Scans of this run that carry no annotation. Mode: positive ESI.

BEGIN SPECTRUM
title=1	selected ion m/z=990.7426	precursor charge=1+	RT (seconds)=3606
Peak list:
648.6817 | 42;
666.6966 | 999;
808.6703 | 44;
810.7119 | 41;
828.7026 | 251;
914.9922 | 48;
930.7379 | 62;
948.1373 | 44;
954.7750 | 46;
972.8362 | 182
END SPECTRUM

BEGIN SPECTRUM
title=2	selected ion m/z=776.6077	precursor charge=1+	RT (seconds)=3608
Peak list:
183.9698 | 620;
385.2639 | 108;
392.2820 | 328;
414.2897 | 76;
577.6159 | 69;
591.6077 | 263;
635.6104 | 169;
652.6810 | 55;
653.6111 | 63;
732.7122 | 80;
733.5694 | 999;
758.6080 | 66;
776.6072 | 64
END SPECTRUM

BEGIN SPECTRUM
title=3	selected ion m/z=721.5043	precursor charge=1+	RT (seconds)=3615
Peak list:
184.0275 | 999;
184.9972 | 120;
371.1792 | 44;
580.6832 | 71;
703.6895 | 45
END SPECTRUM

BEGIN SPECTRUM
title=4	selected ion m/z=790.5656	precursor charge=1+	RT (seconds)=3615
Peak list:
184.0084 | 999;
184.9899 | 203;
185.9840 | 54;
605.6149 | 910;
649.6841 | 40;
747.6204 | 59
END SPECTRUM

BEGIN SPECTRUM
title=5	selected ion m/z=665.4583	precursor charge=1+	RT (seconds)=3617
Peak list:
495.2663 | 54;
496.2694 | 217;
497.2724 | 213;
551.3289 | 106;
552.3326 | 661;
553.3354 | 999;
608.3951 | 111;
609.3981 | 290
END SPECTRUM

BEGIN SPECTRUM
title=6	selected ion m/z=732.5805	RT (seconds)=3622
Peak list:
184.0734 | 999;
266.2845 | 49;
267.2879 | 53;
339.2897 | 88;
340.2932 | 140;
341.2957 | 84;
364.2617 | 62;
365.2647 | 74;
367.3210 | 267;
368.3245 | 515;
369.3271 | 357
END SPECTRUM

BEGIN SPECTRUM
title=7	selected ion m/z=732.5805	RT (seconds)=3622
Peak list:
183.9842 | 263;
339.3085 | 44;
340.2749 | 60;
341.2944 | 44;
364.3058 | 729;
365.2712 | 999;
366.2565 | 544;
367.3170 | 178;
368.3129 | 335;
369.3152 | 234;
392.3055 | 185;
393.2936 | 286;
394.2823 | 174;
591.6138 | 55;
713.7283 | 64;
714.6184 | 359
END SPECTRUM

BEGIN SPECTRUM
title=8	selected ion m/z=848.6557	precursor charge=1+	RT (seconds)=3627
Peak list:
184.0736 | 298;
185.0773 | 14;
848.6589 | 999
END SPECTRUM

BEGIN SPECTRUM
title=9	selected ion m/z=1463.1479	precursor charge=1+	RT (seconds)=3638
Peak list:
294.2881 | 65;
364.4057 | 192;
367.3602 | 62;
368.0917 | 46;
392.3391 | 690;
393.3943 | 423;
394.4092 | 99;
427.7464 | 57;
587.2269 | 71;
589.5796 | 79;
590.7435 | 193;
591.7758 | 292;
592.6948 | 146;
686.5958 | 50;
690.5486 | 53;
707.8170 | 58;
714.6190 | 81;
719.6861 | 43;
730.5724 | 473;
731.8130 | 999;
732.6839 | 961;
733.7156 | 662;
790.5314 | 43;
851.7190 | 75;
866.9841 | 43;
874.5256 | 90;
887.3098 | 47;
955.9597 | 97;
981.4972 | 114;
982.1140 | 60;
983.0665 | 390;
984.0632 | 328;
1072.0498 | 53;
1237.2509 | 64;
1379.2869 | 89;
1403.2147 | 124
END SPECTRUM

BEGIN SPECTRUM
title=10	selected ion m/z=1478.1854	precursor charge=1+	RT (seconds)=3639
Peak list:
606.5985 | 248;
632.1733 | 138;
703.8760 | 84;
704.5924 | 115;
706.6165 | 999;
718.7958 | 121;
720.7038 | 159;
730.3005 | 174;
732.5149 | 305;
745.6429 | 67;
746.8053 | 461;
747.9656 | 324;
748.8520 | 67;
770.8287 | 143;
771.9373 | 256;
772.7439 | 770;
773.7906 | 181;
774.6696 | 293;
786.8900 | 63;
826.4384 | 69;
864.8053 | 230;
871.6033 | 52;
877.7836 | 138;
917.7249 | 80;
941.6993 | 207;
955.7778 | 350;
959.0702 | 116;
1138.1102 | 310;
1167.1409 | 137;
1221.6431 | 51;
1317.8766 | 139;
1418.2852 | 241;
1419.0354 | 288;
1435.6537 | 126;
1460.3346 | 279;
1461.8229 | 68
END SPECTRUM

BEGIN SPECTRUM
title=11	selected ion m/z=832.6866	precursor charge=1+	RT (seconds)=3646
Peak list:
183.9710 | 407;
385.2666 | 123;
386.2803 | 254;
387.2640 | 162;
418.3691 | 119;
446.3401 | 630;
447.3572 | 999;
448.3597 | 612;
633.6105 | 309;
647.6160 | 255;
670.6793 | 87;
691.6135 | 427;
773.5718 | 343;
774.6912 | 65;
789.6404 | 42;
803.4708 | 109;
814.6611 | 386
END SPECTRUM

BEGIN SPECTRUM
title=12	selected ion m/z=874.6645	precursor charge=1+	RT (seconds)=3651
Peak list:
183.9650 | 999;
492.4849 | 62;
564.4432 | 40;
689.7074 | 386;
814.6814 | 157;
815.6927 | 87;
856.7446 | 52
END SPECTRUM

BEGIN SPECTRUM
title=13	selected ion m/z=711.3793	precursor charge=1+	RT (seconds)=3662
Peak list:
319.3297 | 254;
337.3644 | 881;
340.0227 | 260;
442.3793 | 64;
564.6779 | 52;
565.6442 | 999;
586.6684 | 58;
587.6509 | 513;
590.6267 | 150;
591.6542 | 399;
612.6535 | 171;
613.6528 | 204;
692.9010 | 55;
693.8237 | 156;
694.4484 | 427
END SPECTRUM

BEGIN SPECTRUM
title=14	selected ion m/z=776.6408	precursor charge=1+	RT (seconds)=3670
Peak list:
184.0390 | 999;
184.9997 | 227;
185.9994 | 44;
652.7318 | 183
END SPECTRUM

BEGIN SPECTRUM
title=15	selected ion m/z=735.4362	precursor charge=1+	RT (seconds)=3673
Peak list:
183.9782 | 441;
321.9946 | 263;
361.3453 | 348;
379.3730 | 999;
589.5921 | 59;
592.6202 | 55;
593.6235 | 108;
594.6050 | 208;
611.5735 | 114;
615.5860 | 57;
637.5930 | 85;
717.7105 | 86;
718.4266 | 261
END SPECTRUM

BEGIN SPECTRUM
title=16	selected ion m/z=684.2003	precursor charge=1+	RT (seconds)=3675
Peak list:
147.0658 | 93;
149.0450 | 257;
207.0325 | 88;
221.0846 | 430;
223.0639 | 62;
225.0430 | 240;
239.0953 | 121;
266.9992 | 91;
281.0515 | 180;
285.0100 | 147;
299.0618 | 106;
341.0180 | 999;
355.0702 | 630;
359.0289 | 628;
400.9846 | 161;
418.9958 | 41;
429.0889 | 380;
475.0036 | 70
END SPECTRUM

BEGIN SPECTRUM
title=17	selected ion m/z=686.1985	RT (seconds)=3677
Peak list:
147.0659 | 184;
149.0451 | 521;
151.0419 | 97;
207.0326 | 153;
221.0848 | 646;
222.0854 | 158;
223.0801 | 213;
225.0434 | 405;
226.0436 | 104;
227.0396 | 119;
239.0955 | 162;
266.9995 | 141;
268.9964 | 89;
281.0517 | 207;
282.0518 | 90;
283.0490 | 127;
285.0103 | 236;
286.0105 | 101;
287.0073 | 147;
299.0621 | 130;
341.0183 | 890;
341.3056 | 108;
342.0188 | 509;
343.0162 | 999;
355.0706 | 425;
356.0711 | 240;
357.0683 | 484;
359.0292 | 580;
360.0297 | 327;
361.0267 | 634;
400.9852 | 111;
402.9829 | 200;
429.0895 | 102;
430.0898 | 90;
431.0873 | 253;
477.0023 | 85
END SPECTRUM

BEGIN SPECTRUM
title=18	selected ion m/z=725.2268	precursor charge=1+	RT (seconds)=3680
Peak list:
361.3406 | 281;
362.3687 | 163;
364.2996 | 999;
365.3786 | 374;
579.7737 | 40;
600.6930 | 119;
601.7205 | 158;
627.6543 | 166;
666.7230 | 191;
669.6823 | 44;
681.5934 | 287;
682.6115 | 151;
706.7845 | 148;
707.7180 | 250
END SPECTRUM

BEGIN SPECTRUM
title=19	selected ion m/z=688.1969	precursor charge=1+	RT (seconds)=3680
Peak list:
147.0658 | 132;
149.0450 | 387;
151.0415 | 159;
207.0324 | 119;
221.0847 | 416;
222.0858 | 187;
223.0809 | 347;
225.0436 | 251;
226.0434 | 106;
227.0396 | 184;
239.0956 | 109;
241.0914 | 105;
268.9962 | 100;
281.0515 | 102;
283.0485 | 141;
287.0071 | 142;
301.0587 | 119;
341.0179 | 354;
342.0184 | 365;
343.0158 | 999;
344.0162 | 403;
345.0135 | 394;
355.0703 | 213;
356.0709 | 240;
357.0680 | 684;
358.0687 | 285;
359.0592 | 254;
360.0295 | 219;
361.0263 | 628;
362.0269 | 288;
363.0243 | 266;
402.9816 | 140;
430.0912 | 101;
431.0869 | 365;
432.0873 | 189;
433.0854 | 253
END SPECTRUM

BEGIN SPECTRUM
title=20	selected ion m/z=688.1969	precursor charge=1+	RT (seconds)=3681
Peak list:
341.1208 | 72;
342.1101 | 78;
343.0043 | 148;
344.0821 | 61;
345.0043 | 74;
355.0401 | 58;
356.0559 | 75;
357.0618 | 221;
358.0652 | 95;
359.0428 | 87;
429.1088 | 155;
430.1441 | 227;
431.1103 | 999;
432.0818 | 591;
433.0787 | 881;
670.7835 | 53;
671.6989 | 50
END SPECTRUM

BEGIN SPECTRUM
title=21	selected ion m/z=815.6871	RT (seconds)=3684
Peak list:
184.0050 | 999;
184.9725 | 230;
185.9680 | 73;
797.7316 | 237
END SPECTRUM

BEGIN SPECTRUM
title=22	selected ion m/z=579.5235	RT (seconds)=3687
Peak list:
121.0453 | 22;
123.0516 | 34;
135.0532 | 51;
136.0446 | 22;
137.0680 | 37;
149.0913 | 37;
150.0716 | 16;
151.0851 | 35;
163.0657 | 20;
165.1168 | 32;
166.1318 | 18;
221.1762 | 25;
222.1831 | 20;
239.2199 | 187;
240.2118 | 156;
247.2114 | 90;
248.2260 | 82;
265.2383 | 380;
266.2258 | 379;
267.2172 | 33;
313.2763 | 74;
314.2681 | 87;
321.2745 | 72;
322.2979 | 101;
504.5366 | 71;
522.5431 | 16;
560.5898 | 21;
579.5169 | 999
END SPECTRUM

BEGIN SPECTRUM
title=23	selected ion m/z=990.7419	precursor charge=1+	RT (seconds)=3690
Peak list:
352.0894 | 217;
405.1971 | 126;
406.2711 | 153;
412.9568 | 161;
497.6760 | 105;
522.6219 | 174;
603.6498 | 109;
605.9550 | 107;
610.7792 | 103;
638.6074 | 99;
648.7730 | 837;
666.6891 | 118;
701.5415 | 128;
747.0348 | 189;
749.5917 | 151;
759.0939 | 134;
771.8018 | 155;
796.9350 | 223;
808.6478 | 140;
810.7963 | 294;
812.7519 | 108;
826.6498 | 165;
828.8104 | 223;
831.6094 | 105;
846.7679 | 92;
848.5993 | 103;
850.8086 | 179;
852.8934 | 110;
866.8729 | 153;
879.1243 | 113;
930.8959 | 658;
931.7313 | 97;
932.7690 | 277;
972.7042 | 999;
973.4438 | 146;
974.1049 | 206
END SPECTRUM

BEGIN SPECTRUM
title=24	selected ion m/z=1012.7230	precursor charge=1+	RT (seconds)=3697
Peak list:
850.6744 | 699;
851.6782 | 337;
1012.7280 | 999
END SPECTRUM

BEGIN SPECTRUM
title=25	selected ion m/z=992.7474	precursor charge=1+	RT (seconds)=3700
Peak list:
287.0270 | 85;
306.2645 | 83;
389.0588 | 83;
415.3189 | 82;
521.5727 | 91;
582.5184 | 154;
627.4837 | 80;
629.5238 | 99;
631.6494 | 138;
645.5543 | 100;
649.6957 | 302;
650.8348 | 257;
659.7347 | 294;
663.4203 | 114;
677.4873 | 116;
680.3867 | 125;
774.9329 | 77;
810.8007 | 95;
812.7758 | 122;
838.6490 | 165;
856.7838 | 77;
857.8529 | 79;
876.1222 | 80;
889.8549 | 114;
891.0200 | 82;
892.7026 | 84;
903.1210 | 139;
905.2060 | 185;
916.7458 | 119;
921.0380 | 77;
921.9307 | 115;
932.7644 | 265;
933.5158 | 122;
934.7658 | 187;
974.8517 | 999;
975.9611 | 501
END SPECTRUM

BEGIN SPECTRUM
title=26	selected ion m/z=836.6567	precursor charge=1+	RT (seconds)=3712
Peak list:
651.6568 | 125;
653.7287 | 59;
695.6919 | 45;
776.7766 | 366;
777.7391 | 999
END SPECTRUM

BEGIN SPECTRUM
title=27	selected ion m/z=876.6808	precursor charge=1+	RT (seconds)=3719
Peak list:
183.9692 | 999;
691.7538 | 48;
693.7232 | 51;
735.6795 | 210;
794.7488 | 67;
816.7114 | 61;
817.6984 | 107;
858.7769 | 72
END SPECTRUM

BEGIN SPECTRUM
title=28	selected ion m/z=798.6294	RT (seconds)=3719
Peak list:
183.9995 | 250;
617.7217 | 130;
618.6978 | 58;
635.7134 | 61;
657.7054 | 46;
737.6984 | 82;
738.6827 | 999;
739.6357 | 407;
754.6425 | 70;
755.6172 | 41
END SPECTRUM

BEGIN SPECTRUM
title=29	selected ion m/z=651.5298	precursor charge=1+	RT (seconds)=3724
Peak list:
632.8428 | 84;
633.7378 | 999
END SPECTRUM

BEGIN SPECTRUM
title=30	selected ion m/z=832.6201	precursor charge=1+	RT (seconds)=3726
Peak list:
359.2647 | 145;
387.3178 | 85;
420.3290 | 53;
446.3826 | 365;
472.4089 | 118;
474.4073 | 999;
814.7023 | 161
END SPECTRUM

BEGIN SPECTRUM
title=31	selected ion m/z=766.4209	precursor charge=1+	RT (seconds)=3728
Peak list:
120.9662 | 233;
121.1011 | 44;
135.1171 | 53;
146.9820 | 169;
164.0085 | 331;
184.0734 | 999;
185.0771 | 43;
279.2681 | 53;
294.3159 | 129;
295.3192 | 120;
307.2987 | 43;
321.3150 | 62;
322.3474 | 77;
323.3506 | 74;
441.2365 | 45;
603.5759 | 97;
625.5621 | 83;
668.4757 | 183;
707.4982 | 110;
723.5306 | 280
END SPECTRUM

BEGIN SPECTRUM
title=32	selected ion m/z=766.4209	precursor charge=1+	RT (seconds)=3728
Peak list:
183.9713 | 94;
406.3698 | 45;
428.2723 | 41;
603.6625 | 42;
625.6522 | 256;
643.6627 | 43;
668.5282 | 226;
707.5597 | 447;
723.5536 | 999;
748.7650 | 50
END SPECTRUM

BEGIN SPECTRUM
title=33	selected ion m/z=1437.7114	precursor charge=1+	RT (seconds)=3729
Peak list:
595.0909 | 301;
646.3318 | 165;
737.9057 | 191;
787.7113 | 170;
796.8785 | 187;
797.8173 | 380;
800.8582 | 171;
814.8109 | 197;
818.8607 | 200;
826.8269 | 238;
827.7839 | 203;
835.6149 | 171;
837.5715 | 170;
838.8667 | 189;
842.8644 | 999;
843.9486 | 485;
844.8876 | 392;
849.6445 | 215;
863.5942 | 315;
867.9258 | 184;
1055.9928 | 309;
1065.2598 | 196;
1075.9064 | 214;
1096.2815 | 183;
1139.2935 | 201;
1147.7068 | 288;
1220.4489 | 189;
1274.3938 | 475;
1291.8781 | 234;
1336.3553 | 433;
1366.2039 | 233;
1376.5573 | 188;
1378.1312 | 194;
1391.8588 | 288;
1419.1931 | 502;
1420.1151 | 808
END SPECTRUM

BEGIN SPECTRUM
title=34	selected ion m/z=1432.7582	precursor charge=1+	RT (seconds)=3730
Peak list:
495.3809 | 149;
616.5404 | 210;
700.5564 | 336;
749.6823 | 164;
788.7841 | 158;
794.8734 | 423;
796.8160 | 239;
799.5449 | 236;
806.6334 | 140;
810.8567 | 250;
812.7510 | 254;
817.7495 | 191;
827.7095 | 152;
839.0764 | 592;
846.7866 | 230;
864.5867 | 247;
918.7540 | 209;
929.1316 | 178;
938.7538 | 387;
991.8395 | 151;
1012.7214 | 158;
1017.6315 | 141;
1024.9270 | 299;
1150.9758 | 307;
1161.0437 | 210;
1175.9131 | 182;
1331.1443 | 320;
1344.2289 | 226;
1360.0959 | 153;
1370.5929 | 240;
1372.1691 | 218;
1372.9159 | 613;
1389.8048 | 214;
1396.0753 | 194;
1415.1520 | 999;
1416.1227 | 155
END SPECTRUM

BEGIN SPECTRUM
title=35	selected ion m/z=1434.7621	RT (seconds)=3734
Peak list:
372.2203 | 598;
661.5397 | 341;
704.7870 | 495;
711.7349 | 106;
735.4702 | 191;
797.9417 | 417;
798.9371 | 738;
802.1165 | 301;
812.1183 | 192;
822.7124 | 179;
832.7639 | 146;
838.6940 | 531;
839.7836 | 189;
850.7885 | 267;
858.0490 | 141;
880.5132 | 342;
933.9242 | 93;
941.8872 | 243;
950.8578 | 269;
1047.1719 | 91;
1059.3728 | 446;
1084.2516 | 371;
1130.2886 | 543;
1138.3269 | 733;
1207.0598 | 193;
1221.4756 | 168;
1264.2128 | 329;
1326.1384 | 384;
1359.9021 | 175;
1362.7684 | 469;
1371.3475 | 457;
1374.1383 | 353;
1391.0388 | 690;
1399.5704 | 446;
1408.0587 | 478;
1417.4761 | 999
END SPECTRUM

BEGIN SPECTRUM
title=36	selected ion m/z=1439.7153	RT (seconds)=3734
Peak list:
548.8229 | 105;
589.8511 | 107;
591.7541 | 102;
596.7133 | 227;
657.9172 | 134;
674.2150 | 108;
748.9175 | 127;
785.9362 | 181;
789.2936 | 130;
794.7871 | 113;
799.7695 | 103;
800.7836 | 378;
815.7810 | 327;
816.8450 | 999;
823.6152 | 210;
827.9265 | 133;
836.4976 | 134;
837.9857 | 100;
846.6613 | 95;
851.5715 | 134;
865.7228 | 259;
875.7235 | 102;
976.0895 | 101;
1053.4080 | 145;
1073.1532 | 123;
1099.0201 | 182;
1175.7709 | 239;
1184.0177 | 96;
1250.5388 | 203;
1350.1085 | 184;
1365.1360 | 140;
1380.2267 | 118;
1404.2017 | 133;
1421.4835 | 678;
1422.2817 | 559;
1428.2693 | 418
END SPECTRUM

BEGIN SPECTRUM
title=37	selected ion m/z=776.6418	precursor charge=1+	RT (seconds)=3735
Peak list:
183.9672 | 999;
184.9459 | 215;
185.9750 | 49;
652.6781 | 127;
776.6357 | 49
END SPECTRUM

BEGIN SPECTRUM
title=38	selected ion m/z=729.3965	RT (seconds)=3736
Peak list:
333.3021 | 90;
341.1385 | 83;
342.0385 | 171;
343.0804 | 81;
344.0962 | 125;
350.7891 | 55;
353.3899 | 999;
354.4102 | 161;
365.3749 | 58;
390.4587 | 357;
391.3711 | 262;
392.3633 | 246;
393.2929 | 225;
454.5198 | 53;
456.5196 | 49;
472.4570 | 133;
489.3701 | 92;
556.6542 | 60;
588.5886 | 50;
669.7460 | 425;
670.5435 | 255;
685.9506 | 44;
686.6810 | 51;
709.3964 | 44;
710.6046 | 117;
711.7744 | 925;
712.5234 | 425
END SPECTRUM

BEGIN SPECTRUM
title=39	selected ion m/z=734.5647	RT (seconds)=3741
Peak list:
183.9695 | 999;
593.6416 | 95;
716.7047 | 53
END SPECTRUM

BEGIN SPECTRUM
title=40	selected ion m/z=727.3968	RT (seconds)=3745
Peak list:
340.0634 | 177;
341.0761 | 77;
342.0460 | 124;
351.3696 | 999;
352.4158 | 360;
364.3889 | 132;
453.5333 | 46;
667.8260 | 44;
709.0160 | 101;
709.7941 | 231;
710.5005 | 526
END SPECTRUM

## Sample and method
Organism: Homo sapiens
MS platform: LTQ Orbitrap Velos
Material: Calu-3 2B4 cells
Treatment: icMERS-CoV infection
Method: lipidomics, positive mode
Time: 0 hours
Dataset: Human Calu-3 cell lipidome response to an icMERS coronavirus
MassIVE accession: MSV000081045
